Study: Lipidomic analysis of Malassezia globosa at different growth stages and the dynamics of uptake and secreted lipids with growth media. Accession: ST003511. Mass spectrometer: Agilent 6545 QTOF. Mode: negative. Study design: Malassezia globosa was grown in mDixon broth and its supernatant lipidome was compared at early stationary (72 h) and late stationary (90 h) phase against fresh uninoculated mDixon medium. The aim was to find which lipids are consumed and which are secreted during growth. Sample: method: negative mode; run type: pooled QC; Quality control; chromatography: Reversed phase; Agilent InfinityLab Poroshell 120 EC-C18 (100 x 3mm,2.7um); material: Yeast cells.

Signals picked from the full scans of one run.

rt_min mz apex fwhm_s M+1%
13.23 1033.241 2.4e3 4 -
13.24 473.402 1.6e3 8 -
13.24 1048.241 1.1e3 3 91
13.24 1032.243 1.0e3 5 -
13.25 1034.240 2.1e3 4 98
13.25 979.231 1.2e3 4 65
13.25 935.240 1.1e3 5 85
13.25 1004.231 2.3e3 5 -
13.30 335.013 1.2e3 3 -
13.31 247.027 1.3e3 2 -
13.32 517.323 1.1e3 19 -
13.33 473.311 1.1e3 8 -
13.34 959.240 1.4e3 6 76
13.35 805.106 1.0e3 6 -
13.36 803.107 1.6e3 7 -
13.36 223.028 1.1e3 5 -
13.37 313.079 1.9e3 4 -
13.37 239.060 1.8e3 4 -
13.37 1092.246 1.1e3 4 -
13.37 1093.244 2.0e3 4 96
13.38 532.320 1.3e3 11 -
13.38 165.041 2.8e3 4 -
13.38 804.109 1.4e3 6 -
13.39 235.023 1.1e3 4 -
13.40 230.014 1.4e3 5 -
13.42 176.020 1.2e3 7 -
13.43 112.007 1.2e3 4 -
13.44 218.014 1.1e3 18 -
13.45 168.836 1.3e3 6 -
13.48 116.929 1.4e3 3 -
13.49 311.296 1.1e3 3 -
13.49 247.062 1.5e3 1 -
13.51 177.001 1.1e3 4 -
13.56 173.010 1.2e3 20 -
13.58 186.007 2.0e3 17 -
13.59 123.901 1.5e3 2 -
13.59 246.065 1.0e3 10 -
13.60 132.868 1.6e3 14 -
13.60 161.005 1.4e3 23 -
13.61 221.024 1.2e3 4 -
13.63 955.971 2.2e3 11 -
13.65 160.009 1.3e3 8 -
13.65 177.016 1.0e3 23 -
13.67 105.017 1.9e3 4 -
13.67 473.312 1.0e3 7 -
13.68 175.873 1.1e3 8 -
13.69 235.023 1.1e3 9 -
13.69 142.925 1.0e3 4 -
13.70 231.013 1.1e3 9 -
13.72 744.140 1.4e3 5 -
13.72 177.003 1.1e3 7 -
13.74 104.997 2.7e3 4 -
13.74 745.138 1.3e3 4 -
13.75 743.141 1.8e3 5 -
13.75 134.865 1.8e3 8 -
13.76 128.999 1.5e3 5 -
13.78 231.013 1.0e3 8 -
13.79 582.513 2.1e3 5 -
13.79 192.015 1.4e3 3 -
13.79 915.215 1.3e3 7 79
13.83 172.830 1.3e3 4 -
13.86 1095.858 1.2e3 7 -
13.87 459.315 1.0e3 3 -
13.88 220.028 1.4e3 10 -
13.88 145.049 1.0e3 6 -
13.89 104.001 1.1e3 14 -
13.90 221.009 1.5e3 2 -
13.90 1007.899 1.2e3 5 101
13.92 149.004 2.0e3 5 -
13.93 339.201 2.1e3 20 -
13.93 206.014 1.5e3 6 -
13.93 156.014 1.4e3 8 -
13.94 105.017 1.5e3 4 -
13.94 112.007 1.3e3 9 -
13.95 218.929 1.7e3 4 -
13.95 235.022 1.1e3 5 -
13.95 281.250 1.3e3 2 -
14.00 247.025 1.3e3 9 -
14.00 193.012 1.1e3 2 -
14.01 207.010 1.9e3 3 -
14.01 107.025 1.1e3 4 -
14.01 182.988 1.7e3 3 -
14.04 174.024 1.7e3 4 -
14.04 146.012 2.0e3 4 -
14.05 233.029 1.1e3 4 -
14.08 182.988 1.4e3 4 -
14.08 246.065 1.1e3 8 -
14.09 190.019 1.8e3 5 -
14.09 219.049 1.7e3 5 -
14.10 176.020 1.3e3 3 -
14.11 773.590 1.1e3 6 63
14.14 220.027 1.1e3 3 -
14.14 743.141 1.1e3 5 -
14.15 156.014 1.2e3 4 -
14.15 559.475 1.3e3 6 -
14.17 607.461 3.1e3 7 54
14.18 112.007 1.2e3 4 -
14.20 177.002 1.7e3 3 -
14.22 104.001 1.3e3 1 -
14.23 133.010 3.0e3 7 -
14.24 147.009 2.2e3 23 -
14.27 116.929 1.5e3 2 -
14.27 221.024 1.1e3 12 -
14.27 248.025 2.4e3 7 -
14.27 247.061 1.6e3 3 -
14.28 231.012 1.2e3 8 -
14.29 247.025 1.2e3 18 -
14.30 105.017 2.0e3 2 -
14.31 235.023 1.6e3 7 -
14.34 148.008 1.6e3 7 -
14.36 247.027 1.2e3 5 -
14.36 160.009 1.1e3 6 -
14.36 559.326 1.0e3 3 -
14.37 429.303 1.0e3 3 -
14.38 219.049 1.7e3 6 -
14.38 247.023 1.7e3 2 -
14.40 503.322 1.0e3 5 -
14.41 246.026 1.4e3 8 -
14.42 129.004 1.1e3 2 -
14.44 417.323 1.9e3 13 -
14.44 159.020 1.3e3 4 -
14.44 598.514 1.2e3 2 -
14.47 231.013 1.2e3 15 -
14.51 529.321 1.2e3 4 -
14.52 429.305 1.3e3 2 -
14.52 159.023 1.1e3 3 -
14.53 1009.259 1.4e3 4 98
14.53 1123.258 1.4e3 5 -
14.54 1078.250 2.9e3 4 -
14.55 1107.259 2.4e3 4 86
14.55 1106.262 1.2e3 5 -
14.55 1168.262 2.8e3 4 81
14.55 313.079 1.5e3 6 -
14.55 1053.250 1.3e3 5 90
14.55 1166.266 1.2e3 4 -
14.56 165.041 2.8e3 5 18
14.56 223.029 2.0e3 4 -
14.56 1124.257 1.4e3 4 84
14.56 240.062 1.0e3 6 -
14.57 1167.262 2.7e3 4 -
14.57 1211.270 1.1e3 5 72
14.58 201.056 1.1e3 2 -
14.61 132.923 2.4e3 3 -
14.61 415.322 1.1e3 22 -
14.61 472.316 1.0e3 4 -
14.62 247.025 1.1e3 16 -
14.62 129.003 1.1e3 3 -
14.65 161.004 1.8e3 2 -
14.66 1033.258 1.4e3 5 -
14.66 125.899 1.3e3 4 -
14.66 1035.257 1.1e3 5 47
14.70 501.324 1.2e3 5 -
14.70 218.013 1.2e3 2 -
14.72 172.831 1.4e3 2 -
14.75 230.015 1.1e3 5 -
14.75 245.028 1.0e3 15 -
14.78 116.928 1.5e3 2 -
14.83 129.002 1.1e3 4 -
14.86 192.015 1.1e3 8 -
14.90 221.024 1.2e3 11 -
14.91 159.021 1.0e3 3 -
14.92 190.019 1.8e3 5 -
14.93 123.902 1.7e3 3 -
14.95 247.026 1.7e3 5 -
14.95 156.014 1.5e3 2 -
14.96 129.003 1.3e3 2 -
15.02 172.831 1.0e3 6 -
15.04 131.025 1.0e3 4 -
15.05 160.009 1.2e3 3 -
15.08 247.023 1.2e3 4 -
15.08 202.002 1.1e3 2 -
15.09 129.021 1.9e3 11 -
15.09 220.027 1.3e3 6 -
15.09 429.303 1.2e3 2 -
15.12 235.023 1.4e3 2 -
15.12 293.179 2.1e3 10 -
15.13 245.031 1.1e3 2 -
15.13 156.014 1.6e3 11 -
15.13 471.382 1.2e3 7 30
15.13 445.318 1.1e3 8 -
15.14 473.312 2.1e3 2 -
15.14 989.233 1.8e3 5 99
15.14 443.350 1.2e3 9 -
15.14 337.207 1.1e3 7 -
15.14 745.612 2.7e3 9 -
15.14 451.294 1.8e3 8 -
15.14 218.031 1.6e3 3 -
15.14 255.234 1.4e3 6 -
15.14 118.997 1.1e3 11 -
15.15 133.009 2.9e3 18 -
15.15 139.007 1.8e3 2 -
15.15 219.029 1.4e3 11 -
15.16 132.013 2.4e3 16 -
15.16 112.007 1.9e3 3 -
15.16 729.617 1.4e3 8 66
15.16 223.028 1.1e3 7 -
15.16 339.201 2.2e3 9 -
15.16 165.041 1.0e3 9 -
15.17 187.003 2.6e3 18 -
15.17 192.015 1.4e3 1 -
15.17 1175.780 1.1e3 7 -
15.17 746.616 1.7e3 7 -
15.17 415.322 1.6e3 13 -
15.18 417.323 2.2e3 11 -
15.18 231.013 1.3e3 20 -
15.18 129.000 1.6e3 3 -
15.18 177.017 1.3e3 6 -
15.18 116.026 1.3e3 6 -
15.18 221.025 1.1e3 10 -
15.18 230.014 1.1e3 8 -
15.19 561.491 1.3e3 11 -
15.19 532.321 1.4e3 18 37
15.20 113.003 1.9e3 14 -
15.21 1027.867 1.1e3 10 -
15.21 147.009 2.8e3 5 -
15.21 161.005 2.1e3 2 -
15.21 160.008 1.1e3 7 -
15.22 104.001 1.2e3 17 -
15.22 186.957 1.1e3 3 -
15.22 159.022 1.3e3 8 -
15.23 116.928 1.3e3 5 -
15.23 217.034 1.0e3 4 -
15.25 1025.164 1.0e3 9 80
15.29 221.008 1.2e3 4 -
15.29 176.019 1.6e3 2 -
15.29 193.011 1.1e3 3 -
15.30 109.040 1.1e3 3 -
15.31 233.029 1.1e3 5 -
15.33 175.021 1.8e3 16 -
15.34 558.332 1.6e3 21 -
15.38 160.009 1.1e3 8 -
15.39 248.025 2.0e3 10 -
15.39 145.050 1.1e3 6 -
15.41 128.002 1.1e3 4 -
15.42 247.028 1.4e3 3 -
15.42 529.321 1.3e3 8 -
15.42 220.029 1.1e3 3 -
15.43 148.008 1.6e3 4 -
15.47 159.022 1.1e3 10 -
15.48 142.925 1.1e3 5 -
15.49 104.997 2.9e3 16 -
15.49 186.007 2.5e3 1 -
15.49 255.234 1.3e3 5 -
15.51 160.009 1.1e3 6 -
15.52 206.014 1.4e3 5 -
15.52 513.329 1.8e3 9 -
15.52 217.035 1.2e3 6 -
15.53 182.989 1.3e3 3 -
15.54 247.025 1.7e3 11 -
15.54 174.024 1.7e3 5 -
15.57 168.836 1.3e3 7 -
15.58 221.009 1.1e3 2 -
15.58 176.006 1.3e3 3 -
15.58 129.004 1.1e3 4 -
15.58 458.317 1.1e3 2 -
15.60 149.004 2.0e3 3 -
15.60 876.147 1.3e3 6 -
15.62 877.145 1.4e3 5 -
15.62 490.320 1.0e3 6 -
15.62 230.014 1.1e3 5 -
15.65 875.146 1.8e3 4 -
15.65 1241.281 2.3e3 4 98
15.65 186.956 1.2e3 2 -
15.65 1240.285 1.1e3 4 -
15.66 223.028 2.6e3 4 -
15.66 313.080 2.0e3 4 -
15.66 165.041 1.9e3 3 -
15.67 145.049 1.3e3 2 -
15.67 1243.283 2.3e3 4 70
15.67 246.065 1.1e3 7 -
15.68 116.929 1.4e3 3 -
15.69 170.833 1.6e3 5 -
15.70 231.015 1.1e3 5 -
15.71 128.002 1.4e3 2 -
15.72 160.011 1.1e3 5 -
15.75 1181.278 1.7e3 5 118
15.75 1197.277 1.2e3 3 70
15.76 1128.268 1.3e3 5 78
15.77 1152.268 2.3e3 4 -
15.77 1083.280 1.2e3 5 -
15.77 445.318 1.0e3 12 -
15.77 1084.278 1.3e3 5 84
15.78 173.010 1.2e3 11 -
15.78 134.894 1.1e3 7 -
15.79 129.003 1.3e3 2 -
15.79 257.937 1.1e3 8 -
15.79 560.331 1.0e3 3 -
15.79 218.032 1.3e3 20 -
15.84 116.025 1.0e3 9 -
15.84 557.335 1.0e3 19 -
15.86 657.395 2.4e3 6 45
15.87 503.322 1.2e3 6 -
15.87 221.008 1.2e3 2 -
15.88 219.011 1.1e3 2 -
15.89 247.024 1.3e3 5 -
15.89 231.014 1.1e3 9 -
15.89 239.060 1.0e3 7 -
15.89 1107.277 1.0e3 5 77
15.90 175.021 1.7e3 6 -
15.90 105.017 1.7e3 2 -
15.91 156.014 1.5e3 5 -
15.97 475.309 1.0e3 6 -
15.98 129.000 2.0e3 5 -
15.98 462.313 1.4e3 4 -
15.99 248.972 2.2e3 13 -
15.99 123.902 1.5e3 5 -
16.00 172.831 1.2e3 3 -
16.00 145.016 1.0e3 6 -
16.02 246.027 1.2e3 13 -
16.03 159.022 1.1e3 12 -
16.04 201.056 1.1e3 11 -
16.05 532.320 1.5e3 7 -
16.06 221.010 1.1e3 4 -
16.06 246.064 1.3e3 3 -
16.06 281.249 1.0e3 15 -
16.07 610.563 3.0e3 6 34
16.08 335.012 1.4e3 2 -
16.09 955.970 2.1e3 9 -
16.10 458.318 1.2e3 9 -
16.11 530.321 3.0e3 102 -
16.11 176.007 1.2e3 3 -
16.11 502.325 1.1e3 14 -
16.11 231.013 1.1e3 10 -
16.12 104.001 1.3e3 2 -
16.13 112.007 1.8e3 2 -
16.13 230.015 1.2e3 4 -
16.14 490.321 1.0e3 11 -
16.16 415.322 1.3e3 17 -
16.17 659.527 1.0e3 6 -
16.18 145.049 1.1e3 2 -
16.19 218.928 1.9e3 6 -
16.19 220.027 1.4e3 2 -
16.19 613.521 1.2e3 6 -
16.19 614.525 1.0e3 2 -
16.20 191.016 2.2e3 2 -
16.20 559.330 1.9e3 18 -
16.21 217.035 1.1e3 3 -
16.21 255.234 1.4e3 6 -
16.25 128.999 1.6e3 10 -
16.29 257.937 1.1e3 2 -
16.29 284.269 1.4e3 5 -
16.29 161.004 1.2e3 5 -
16.30 148.008 1.4e3 4 -
16.34 177.001 1.6e3 10 -
16.35 1063.253 1.2e3 5 93
16.36 207.010 1.7e3 4 -
16.36 246.065 1.3e3 3 -
16.38 129.003 1.3e3 8 -
16.38 247.025 1.3e3 17 -
16.39 102.005 1.2e3 2 -
16.41 176.005 1.1e3 6 -
16.45 415.322 1.1e3 6 -
16.46 145.015 1.4e3 3 -
16.46 245.028 1.0e3 5 -
16.46 170.833 1.6e3 6 -
16.46 218.031 1.3e3 9 -
16.47 190.020 1.5e3 6 -
16.48 1175.778 1.3e3 7 -
16.48 118.996 1.1e3 17 -
16.48 235.023 1.6e3 8 -
16.48 128.999 1.5e3 3 -
16.49 462.313 1.3e3 50 -
16.49 134.894 1.2e3 5 -
16.49 530.469 2.2e3 6 -
16.49 129.021 2.1e3 9 -
16.49 459.316 1.5e3 17 -
16.51 231.013 1.1e3 7 -
16.51 730.621 1.1e3 12 -
16.51 416.326 1.3e3 17 -
16.51 1176.779 1.1e3 9 44
16.52 1055.046 2.0e3 5 -
16.53 339.201 2.8e3 13 -
16.53 187.004 2.5e3 7 -
16.53 1217.136 2.2e3 7 -
16.53 445.318 1.8e3 4 31
16.53 1058.045 1.1e3 5 71
16.53 230.014 1.1e3 3 -
16.54 1218.136 2.6e3 5 103
16.54 729.617 2.0e3 11 -
16.54 487.351 1.8e3 3 -
16.54 340.203 1.1e3 3 -
16.54 1086.128 1.1e3 5 69
16.55 255.234 1.3e3 4 -
16.55 452.297 1.2e3 7 -
16.56 1057.046 1.3e3 6 -
16.57 128.002 1.8e3 2 -
16.57 312.172 1.1e3 12 -
16.58 461.330 1.2e3 11 -
16.58 1056.047 1.2e3 6 -
16.58 949.164 1.1e3 5 75
16.59 877.126 1.1e3 4 75
16.60 951.164 1.2e3 3 50
16.60 501.322 1.1e3 5 -
16.60 326.189 1.4e3 3 -
16.61 154.984 1.2e3 2 -
16.62 221.009 1.0e3 8 -
16.64 755.515 1.6e3 5 57
16.64 146.012 1.9e3 8 -
16.64 754.516 1.2e3 8 -
16.64 701.503 1.1e3 4 -
